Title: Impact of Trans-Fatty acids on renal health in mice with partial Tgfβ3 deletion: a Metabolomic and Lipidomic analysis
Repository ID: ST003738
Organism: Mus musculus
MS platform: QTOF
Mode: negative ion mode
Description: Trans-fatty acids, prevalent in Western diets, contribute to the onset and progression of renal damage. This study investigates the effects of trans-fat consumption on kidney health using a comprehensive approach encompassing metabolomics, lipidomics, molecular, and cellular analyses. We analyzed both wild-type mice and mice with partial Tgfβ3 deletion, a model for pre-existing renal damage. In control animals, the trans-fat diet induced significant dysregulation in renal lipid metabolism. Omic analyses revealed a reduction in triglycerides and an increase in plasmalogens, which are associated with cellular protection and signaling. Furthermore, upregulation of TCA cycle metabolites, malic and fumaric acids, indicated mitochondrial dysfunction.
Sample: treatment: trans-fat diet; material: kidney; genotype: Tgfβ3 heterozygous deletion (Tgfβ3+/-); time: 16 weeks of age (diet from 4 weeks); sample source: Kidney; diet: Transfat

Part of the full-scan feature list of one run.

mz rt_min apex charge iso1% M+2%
862.597 15.53 4.2e4 1 50 -
239.060 15.55 1.0e4 - - -
930.582 15.57 3.7e3 - - -
165.041 15.58 4.5e3 - - -
223.028 15.60 3.4e4 - - -
896.496 15.62 4.1e3 1 77 -
766.542 15.63 6.5e5 1 48 11
834.528 15.63 5.7e4 1 45 -
912.467 15.63 1.0e4 1 45 33
911.462 15.63 8.7e3 - - -
902.513 15.65 1.2e4 1 50 -
91.022 15.65 6.0e3 - - -
980.455 15.65 4.0e3 1 50 41
979.450 15.65 3.3e3 - - -
878.591 15.67 1.8e4 1 54 -
970.500 15.67 3.7e3 1 67 -
224.029 15.68 7.4e3 - - -
888.565 15.70 4.8e3 - - -
830.593 15.87 9.8e4 1 46 13
786.529 15.88 1.3e4 - - -
810.530 15.90 9.9e4 1 45 11
854.593 15.90 9.8e4 1 47 13
764.581 15.90 2.0e4 1 47 -
832.510 15.90 7.7e3 1 53 -
922.578 15.90 7.0e3 1 54 19
898.578 15.90 6.7e3 1 55 -
1014.708 15.90 3.4e3 1 59 21
787.532 15.93 5.9e3 - - -
814.594 15.98 6.2e3 1 46 17
700.529 16.00 2.5e4 1 42 -
702.539 16.05 4.3e3 - - -
808.604 16.05 3.8e3 - - -
976.131 16.10 4.5e3 1 84 74
816.655 16.10 3.3e3 1 49 -
838.596 16.13 4.2e4 - - -
886.606 16.18 6.9e3 1 57 23
839.599 16.20 2.0e4 - - -
906.582 16.22 3.8e3 - - -
727.475 16.25 4.8e3 1 46 -
774.397 16.25 4.0e3 1 41 -
753.473 16.27 8.4e3 1 45 -
782.426 16.27 6.1e3 1 44 14
772.398 16.30 8.6e3 1 46 -
762.369 16.30 5.7e3 - - -
803.628 16.33 1.3e4 1 55 16
764.367 16.33 4.0e3 - - -
774.545 16.43 7.3e4 1 46 -
792.556 16.43 1.9e4 1 48 19
842.532 16.43 6.8e3 1 48 -
1175.774 16.45 4.5e3 1 75 35
858.587 16.52 4.5e3 1 52 -
790.597 16.55 4.8e4 1 47 -
878.603 16.55 4.3e4 1 49 28
806.591 16.55 1.5e4 1 46 -
726.544 16.60 1.9e4 1 44 16
750.545 16.62 1.0e5 1 45 11
818.532 16.62 9.7e3 1 48 15
857.608 16.63 4.1e3 - - -
744.555 16.65 1.2e4 1 50 18
789.388 16.77 3.5e3 - - -
779.489 16.80 9.3e3 1 42 -
790.383 16.80 4.8e3 - - -
808.442 16.82 7.0e3 1 50 -
788.385 16.82 6.9e3 - - -
776.556 16.83 1.1e4 - - -
798.414 16.83 9.9e3 1 54 -
753.490 16.85 5.2e3 - - -
794.569 16.90 7.8e3 1 50 -
800.413 16.90 4.7e3 - - -
840.607 16.92 7.0e3 - - -
638.573 16.92 4.1e3 1 38 -
864.611 17.02 1.2e4 - - -
832.607 17.08 3.4e4 1 46 -
865.615 17.08 5.9e3 - - -
904.618 17.08 4.4e3 1 61 -
900.593 17.10 3.3e3 1 55 23
829.644 17.12 2.8e4 1 53 16
816.611 17.22 3.4e3 - - -
755.489 17.23 9.6e3 - - -
1016.724 17.23 9.0e3 1 51 22
774.414 17.28 1.2e4 1 43 40
764.385 17.28 8.9e3 1 41 73
784.442 17.28 6.8e3 1 48 14
729.490 17.28 5.6e3 1 39 13
756.492 17.28 4.4e3 1 30 -
788.545 17.30 1.4e4 - - -
777.562 17.33 5.9e3 - - -
892.618 17.43 1.6e4 1 56 22
789.546 17.47 6.4e3 - - -
664.589 17.55 1.7e4 1 48 11
855.660 17.57 2.1e4 1 52 -
763.505 17.57 3.4e3 1 59 -
373.954 17.58 4.7e3 1 31 50
99.926 17.63 1.1e4 - - -
728.559 17.65 5.6e3 1 51 21
888.623 17.75 1.1e4 1 54 23
790.400 17.75 9.8e3 1 45 64
755.505 17.75 5.8e3 1 45 -
800.429 17.77 1.3e4 1 46 40
786.449 17.77 3.5e3 1 53 58
